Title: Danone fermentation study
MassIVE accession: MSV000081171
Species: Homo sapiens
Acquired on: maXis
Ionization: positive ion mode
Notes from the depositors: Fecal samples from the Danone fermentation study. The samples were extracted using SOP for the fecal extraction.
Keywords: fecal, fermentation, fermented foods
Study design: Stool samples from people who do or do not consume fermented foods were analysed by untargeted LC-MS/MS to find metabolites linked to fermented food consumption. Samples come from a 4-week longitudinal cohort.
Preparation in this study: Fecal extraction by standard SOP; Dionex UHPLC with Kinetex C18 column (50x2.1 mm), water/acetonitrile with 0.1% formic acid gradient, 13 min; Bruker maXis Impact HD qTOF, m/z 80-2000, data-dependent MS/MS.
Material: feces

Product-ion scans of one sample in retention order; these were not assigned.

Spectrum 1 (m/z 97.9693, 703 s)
87.0041 999
90.9470 302
95.9866 565
96.0103 329

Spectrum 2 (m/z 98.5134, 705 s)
77.9987 181
80.9726 89
86.0072 75
87.0037 801
88.0071 157
90.9481 153
95.0107 119
96.0095 999
97.0074 109

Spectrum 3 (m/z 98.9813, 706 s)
87.0055 145
90.9415 33
96.0119 132
98.9849 999

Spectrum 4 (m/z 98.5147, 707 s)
77.9978 194
85.9981 141
87.0045 999
96.0103 852
97.0101 176

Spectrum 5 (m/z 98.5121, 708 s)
80.9734 115
82.9969 76
87.0044 617
96.0104 999

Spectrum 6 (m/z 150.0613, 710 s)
77.0387 60
80.9936 53
90.9456 37
99.0033 51
105.0124 72
105.0341 999
119.0170 85
122.0224 42
128.0014 49

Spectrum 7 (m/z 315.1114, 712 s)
105.0337 131
149.0600 999
150.0629 156

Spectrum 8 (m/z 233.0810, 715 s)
111.0471 47
170.9130 57
188.9254 47
204.7979 41
204.9124 41
209.0706 43
210.9231 52
211.9382 111
218.0691 71
233.0792 999

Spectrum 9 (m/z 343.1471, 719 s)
105.0317 225
149.0595 43
163.0755 999
164.0764 117
283.0250 30
319.9738 21
322.3607 24
324.8537 27
341.3511 21

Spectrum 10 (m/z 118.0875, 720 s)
76.9311 78
85.9435 80
94.0126 73
113.9591 46
118.0877 999

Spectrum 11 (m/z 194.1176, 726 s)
89.0640 151
105.0093 64
112.0794 101
160.9879 71
170.9611 81
178.9822 64
179.0243 84
180.9139 94
188.9225 377
194.1175 999

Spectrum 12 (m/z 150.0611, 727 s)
77.0373 67
95.0502 134
105.0334 999
106.0387 54
123.0821 77
136.0963 59
146.0323 51
150.0625 610

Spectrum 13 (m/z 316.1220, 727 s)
105.0332 105
149.0597 999
150.0630 113
275.8044 21

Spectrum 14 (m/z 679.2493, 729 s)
172.0656 104
261.9023 104
337.1036 515
338.1101 92
365.1373 999
366.1339 248
367.1389 104
409.0152 95
532.2177 113
547.8390 95

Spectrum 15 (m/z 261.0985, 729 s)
105.0366 874
109.1086 999
185.1200 687
204.0018 583
219.9277 437
228.1202 458
233.0292 541
239.9460 645
245.9477 541
247.9348 583

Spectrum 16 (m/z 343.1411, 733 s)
105.0347 308
134.0952 45
149.0592 112
163.0754 999
164.0791 225
277.9336 37
281.0345 39
314.8873 47
317.8618 34
319.9888 43

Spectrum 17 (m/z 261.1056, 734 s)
155.1018 710
172.9498 999
196.9267 631
197.0150 605
206.9192 736
219.0512 762
236.9429 868
238.8755 579
243.1604 579
245.1209 605

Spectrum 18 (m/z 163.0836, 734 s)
101.0580 173
105.0333 999
121.0584 102
123.9975 167
136.9856 138
139.9824 227
145.0190 173
152.0596 96

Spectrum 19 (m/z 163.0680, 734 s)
99.0459 99
105.0336 999
106.0359 69
114.9562 90
116.9464 66
117.9761 63
133.1000 66
139.9860 75
140.9825 66
161.0687 87

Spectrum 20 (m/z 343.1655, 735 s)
105.0337 473
106.0363 52
163.0325 36
163.0757 999
164.0778 115
195.0821 39
198.1364 47
299.9224 30
308.8602 34
324.2456 29

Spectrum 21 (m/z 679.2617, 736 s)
105.0401 65
337.1028 651
338.1080 173
339.1040 110
365.1366 999
366.1483 190
367.1380 103
454.7943 67
525.2792 101
577.0507 84

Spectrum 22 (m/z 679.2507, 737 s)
189.1137 83
269.2593 83
337.1049 599
338.1097 176
365.1346 999
366.1435 145
366.9023 78
454.7416 73
464.2876 88
558.7098 73

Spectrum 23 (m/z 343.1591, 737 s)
105.0332 216
129.0925 39
149.0614 120
163.0759 999
164.0772 82
200.9359 39
261.8754 30
297.0447 33
305.1873 40
315.1086 30

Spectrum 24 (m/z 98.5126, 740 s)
77.9920 147
79.0169 107
82.9972 138
86.0025 138
87.0053 999
96.0093 773
97.0116 124

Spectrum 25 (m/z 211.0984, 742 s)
104.9070 82
105.0330 576
143.9955 55
149.0594 999
150.0677 124
152.0294 46
186.0530 53
187.8854 64
196.1218 48
211.0956 101

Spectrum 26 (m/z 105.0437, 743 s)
76.9759 515
77.8758 848
78.9966 666
95.0476 999

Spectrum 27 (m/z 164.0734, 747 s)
105.0337 999
113.9557 211
119.0030 170
121.9735 195
124.0890 268
160.9756 179
164.0768 406

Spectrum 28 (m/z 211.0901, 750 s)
89.0585 46
105.0351 769
131.9722 72
143.9938 59
149.0596 999
150.0626 112
170.9164 79
177.1146 64
186.9717 82
192.9356 56

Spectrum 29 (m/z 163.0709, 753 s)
105.0329 999
160.4941 101

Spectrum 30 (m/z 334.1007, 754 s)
105.0334 47
149.0605 999
150.0627 200
151.0656 24
221.9259 21
232.8755 24
291.3062 21
316.6805 42
334.0971 26

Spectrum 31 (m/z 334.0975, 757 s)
105.0345 77
149.0286 34
149.0597 999
150.0249 24
150.0650 149
151.1796 25
233.0769 36
285.9052 22
301.8611 21

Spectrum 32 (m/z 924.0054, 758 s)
247.9326 45
321.9291 22
565.9645 34
677.9774 59
678.9792 21
789.9875 104
922.0103 999
924.0111 26

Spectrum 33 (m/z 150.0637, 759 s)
104.9949 60
105.0343 999
106.0380 138
106.9649 72
121.0655 87
122.0151 66
126.9975 111
131.9977 72
140.9497 69
150.0641 356

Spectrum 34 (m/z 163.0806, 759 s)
77.0406 146
105.0334 999
106.0383 131
111.9800 123
116.9669 92
119.9577 65
153.0305 108

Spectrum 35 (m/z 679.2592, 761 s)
337.1029 581
338.1038 159
365.0179 58
365.1373 999
366.1401 92
438.0061 60
500.9832 55
532.8888 58
585.8298 58
630.2463 62

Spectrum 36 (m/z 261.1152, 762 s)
104.9995 61
130.0464 65
151.1438 39
190.9555 51
209.1469 46
221.1052 53
228.9732 63
244.9392 63
261.1121 999

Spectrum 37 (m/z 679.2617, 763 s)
243.1053 41
335.1716 41
337.1033 444
338.1050 104
365.0771 55
365.1353 999
366.1377 180
430.3044 38
536.1995 44
541.5137 53

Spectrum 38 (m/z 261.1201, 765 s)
149.0519 583
183.8684 999
191.9205 479
194.9784 500
197.9400 624
208.0177 520
214.9294 458
218.0783 687
218.9866 479
244.9375 666

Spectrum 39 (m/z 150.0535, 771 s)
77.0402 108
81.0464 162
93.0683 141
97.9892 104
99.9336 133
104.0092 141
105.0338 999
106.0372 191
126.0442 104
128.0196 108

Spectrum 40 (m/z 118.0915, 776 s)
76.9267 999
